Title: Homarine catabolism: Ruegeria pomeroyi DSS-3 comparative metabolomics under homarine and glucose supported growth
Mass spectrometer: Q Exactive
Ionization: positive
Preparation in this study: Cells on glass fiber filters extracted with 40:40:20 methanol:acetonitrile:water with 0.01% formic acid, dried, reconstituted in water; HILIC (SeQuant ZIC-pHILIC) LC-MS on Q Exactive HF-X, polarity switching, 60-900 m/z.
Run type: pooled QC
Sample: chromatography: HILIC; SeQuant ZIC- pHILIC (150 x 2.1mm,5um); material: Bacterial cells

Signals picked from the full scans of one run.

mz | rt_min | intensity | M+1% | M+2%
84.045 | 11.60 | 1.6e7 | 5 | -
102.055 | 11.60 | 5.2e6 | 5 | -
171.076 | 11.60 | 2.4e6 | 10 | -
149.058 | 11.60 | 4.9e5 | - | -
213.099 | 11.60 | 2.7e5 | - | -
106.050 | 11.60 | 2.4e5 | - | -
144.982 | 11.62 | 6.9e5 | - | -
60.065 | 11.62 | 6.1e5 | - | -
92.037 | 11.62 | 5.9e5 | - | -
131.034 | 11.62 | 3.0e5 | - | -
80.050 | 11.62 | 2.7e5 | - | -
333.060 | 11.62 | 1.5e5 | - | -
325.997 | 11.62 | 1.4e5 | - | -
339.077 | 11.64 | 3.2e5 | 17 | -
170.042 | 11.66 | 8.1e5 | 8 | -
118.065 | 11.66 | 5.2e5 | - | -
219.098 | 11.69 | 6.4e5 | 10 | -
90.056 | 11.79 | 6.3e5 | 3 | -
118.065 | 11.82 | 3.8e5 | - | -
393.120 | 11.84 | 2.8e5 | - | -
346.009 | 11.85 | 2.7e5 | 12 | -
76.040 | 11.85 | 1.5e5 | - | -
377.146 | 11.87 | 4.1e6 | 1 | 3
372.190 | 11.87 | 8.8e5 | - | -
376.142 | 11.87 | 5.6e5 | - | -
60.058 | 11.92 | 1.5e5 | - | -
210.037 | 11.93 | 2.5e5 | 8 | -
134.045 | 12.00 | 5.5e5 | 5 | -
64.017 | 12.00 | 3.0e5 | 3 | -
178.009 | 12.01 | 1.9e5 | 6 | -
176.103 | 12.15 | 1.4e5 | 9 | -
276.119 | 12.16 | 5.4e5 | 12 | -
298.101 | 12.16 | 1.4e5 | 12 | -
167.023 | 12.26 | 1.8e5 | - | -
173.031 | 12.36 | 1.7e5 | - | -
190.993 | 12.43 | 2.6e5 | 7 | -
277.139 | 12.50 | 2.8e5 | 13 | -
377.146 | 12.68 | 1.0e6 | - | -
372.190 | 12.68 | 3.2e5 | - | -
376.142 | 12.70 | 1.5e5 | - | -
62.982 | 12.97 | 1.5e5 | - | -
62.982 | 13.05 | 1.5e5 | - | -
118.065 | 13.13 | 3.8e5 | - | -
144.927 | 13.26 | 1.7e5 | - | -
62.982 | 13.26 | 1.6e5 | - | -
60.058 | 13.26 | 1.6e5 | - | -
128.954 | 13.35 | 7.0e5 | 2 | -
97.992 | 13.51 | 2.0e5 | - | -
60.058 | 13.51 | 1.5e5 | - | -
118.065 | 13.55 | 3.6e5 | - | -
369.050 | 13.55 | 2.0e5 | 12 | -
60.058 | 13.70 | 1.6e5 | - | -
112.062 | 13.71 | 3.1e5 | - | -
72.081 | 13.71 | 2.8e5 | - | -
118.065 | 13.73 | 7.2e5 | 8 | -
95.061 | 13.73 | 1.9e5 | 5 | -
70.066 | 13.73 | 1.4e5 | - | -
164.921 | 13.86 | 2.8e5 | - | -
83.061 | 13.89 | 2.8e6 | 5 | -
118.065 | 13.89 | 6.0e5 | - | -
142.939 | 13.89 | 3.4e5 | - | -
183.965 | 13.89 | 1.6e5 | - | -
262.888 | 13.91 | 2.4e5 | - | -
60.058 | 13.92 | 1.8e5 | - | -
101.071 | 13.97 | 2.9e5 | - | -
87.092 | 13.97 | 2.5e5 | - | -
148.060 | 13.97 | 2.3e5 | - | -
75.056 | 13.97 | 1.4e5 | - | -
215.081 | 13.99 | 1.5e5 | - | -
613.159 | 14.04 | 2.2e5 | 32 | 11
114.092 | 14.14 | 2.6e5 | - | -
244.024 | 14.20 | 1.5e5 | - | -
230.995 | 14.22 | 4.6e5 | - | -
60.058 | 14.22 | 1.9e5 | - | -
135.024 | 14.22 | 1.8e5 | - | -
133.028 | 14.23 | 4.2e6 | - | -
248.022 | 14.23 | 1.7e6 | - | -
363.015 | 14.23 | 4.7e5 | - | -
593.003 | 14.23 | 3.6e5 | 11 | 22
478.010 | 14.23 | 3.5e5 | 4 | 19
707.997 | 14.23 | 2.1e5 | 16 | 30
137.983 | 14.23 | 2.1e5 | - | -
250.018 | 14.23 | 1.5e5 | - | -
260.001 | 14.25 | 1.6e5 | - | -
60.058 | 14.26 | 1.7e5 | - | -
60.058 | 14.34 | 1.7e5 | - | -
118.065 | 14.38 | 4.5e5 | - | -
228.196 | 14.38 | 2.4e5 | - | -
252.977 | 14.38 | 1.4e5 | - | -
215.081 | 14.38 | 1.4e5 | - | -
142.939 | 14.46 | 3.4e5 | - | -
262.888 | 14.48 | 2.2e5 | - | -
60.058 | 14.51 | 1.4e5 | - | -
104.071 | 14.62 | 8.5e5 | - | -
164.921 | 14.63 | 2.5e5 | - | -
118.065 | 14.92 | 4.1e5 | - | -
64.017 | 15.02 | 1.5e5 | - | -
62.061 | 15.22 | 6.4e5 | - | -
60.058 | 15.22 | 1.7e5 | - | -
118.065 | 15.36 | 4.0e5 | - | -
118.065 | 15.47 | 4.1e5 | - | -
64.017 | 15.72 | 1.7e5 | - | -
118.065 | 15.75 | 4.4e5 | - | -
118.065 | 15.94 | 4.3e5 | - | -
118.065 | 16.01 | 4.5e5 | - | -
118.065 | 16.27 | 4.9e5 | - | -
156.991 | 16.27 | 2.6e5 | - | -
87.092 | 16.27 | 1.9e5 | - | -
75.056 | 16.27 | 1.4e5 | - | -
144.927 | 16.35 | 1.6e5 | - | -
128.954 | 16.65 | 5.4e5 | - | -
165.132 | 16.75 | 3.9e5 | - | -
118.065 | 16.79 | 4.5e5 | - | -
149.023 | 16.80 | 3.3e5 | - | -
148.106 | 16.85 | 1.4e6 | - | -
149.109 | 16.96 | 1.5e5 | - | -
118.065 | 17.04 | 4.6e5 | - | -
118.065 | 17.39 | 4.5e5 | - | -
75.056 | 17.42 | 1.4e5 | - | -
60.058 | 17.50 | 2.1e5 | - | -
62.982 | 17.52 | 1.4e5 | - | -
118.065 | 17.55 | 4.9e5 | - | -
118.065 | 17.65 | 4.6e5 | - | -
60.058 | 17.66 | 2.1e5 | - | -
157.074 | 17.68 | 2.4e5 | - | -
60.058 | 17.98 | 2.4e5 | - | -
118.065 | 18.02 | 4.8e5 | - | -
104.107 | 18.11 | 4.5e5 | - | -
118.065 | 18.16 | 5.0e5 | - | -
60.058 | 18.32 | 2.4e5 | - | -
60.064 | 18.54 | 7.5e5 | - | -
60.058 | 18.54 | 2.4e5 | - | -
60.058 | 18.62 | 2.2e5 | - | -
60.058 | 18.82 | 2.3e5 | - | -
118.065 | 18.93 | 5.0e5 | - | -
60.058 | 18.99 | 2.4e5 | - | -
94.066 | 19.26 | 7.0e5 | 8 | -
60.058 | 19.26 | 2.5e5 | - | -
118.065 | 19.34 | 5.0e5 | - | -
60.058 | 19.36 | 2.4e5 | - | -
60.058 | 19.58 | 2.3e5 | - | -
118.065 | 19.66 | 4.7e5 | - | -
60.058 | 19.68 | 2.4e5 | - | -
60.058 | 19.88 | 2.3e5 | - | -
118.065 | 19.94 | 4.6e5 | - | -
60.058 | 20.04 | 2.3e5 | - | -
118.065 | 20.07 | 5.0e5 | - | -
64.017 | 20.08 | 1.4e5 | - | -
118.065 | 20.16 | 4.9e5 | - | -
60.058 | 20.21 | 2.0e5 | - | -
60.058 | 20.39 | 2.1e5 | - | -
118.065 | 20.47 | 4.7e5 | - | -
60.058 | 20.50 | 2.3e5 | - | -
175.119 | 20.61 | 7.2e5 | - | -
118.065 | 20.61 | 4.6e5 | - | -
184.124 | 20.63 | 1.4e5 | - | -
185.127 | 20.69 | 3.3e6 | - | -
118.065 | 20.75 | 4.5e5 | - | -
118.065 | 20.80 | 4.8e5 | - | -
101.071 | 20.86 | 1.7e5 | 6 | -
60.058 | 20.88 | 2.3e5 | - | -
60.058 | 20.98 | 2.3e5 | - | -
118.065 | 21.02 | 5.2e5 | - | -
60.058 | 21.18 | 2.1e5 | - | -
118.065 | 21.49 | 5.5e5 | - | -
62.982 | 21.57 | 1.4e5 | - | -
60.058 | 21.58 | 2.1e5 | - | -
75.056 | 21.61 | 1.5e5 | - | -
118.065 | 21.85 | 5.3e5 | - | -
101.071 | 21.87 | 1.7e5 | - | -
60.058 | 21.88 | 2.0e5 | - | -
60.058 | 21.99 | 2.0e5 | - | -
60.058 | 22.06 | 2.0e5 | - | -
118.065 | 22.14 | 5.1e5 | - | -
255.097 | 22.27 | 1.4e5 | 15 | -
60.058 | 22.38 | 2.0e5 | - | -
118.065 | 22.41 | 4.9e5 | - | -
118.065 | 22.54 | 4.9e5 | - | -
60.058 | 22.68 | 2.2e5 | - | -
118.065 | 22.73 | 5.6e5 | - | -
197.009 | 23.15 | 1.6e5 | - | -
137.984 | 23.17 | 2.2e5 | - | -
101.071 | 23.18 | 2.0e5 | - | -
122.006 | 23.18 | 1.6e5 | 16 | -
125.038 | 23.20 | 1.6e5 | - | -
60.058 | 23.23 | 1.9e5 | - | -
139.018 | 23.26 | 1.5e6 | - | -
164.067 | 23.26 | 1.3e6 | 4 | -
118.065 | 23.30 | 5.7e5 | - | -
101.071 | 23.31 | 2.5e5 | - | -
166.064 | 23.37 | 1.9e5 | - | -
85.077 | 23.39 | 1.5e5 | - | -
143.040 | 23.42 | 3.5e5 | - | -
118.065 | 23.44 | 6.4e5 | - | -
180.044 | 23.48 | 7.5e5 | - | -
118.065 | 23.55 | 6.7e5 | - | -
140.082 | 23.61 | 1.6e5 | - | -
118.065 | 23.77 | 7.1e5 | - | -
114.092 | 23.79 | 3.6e5 | - | -
154.990 | 23.79 | 1.3e5 | - | -
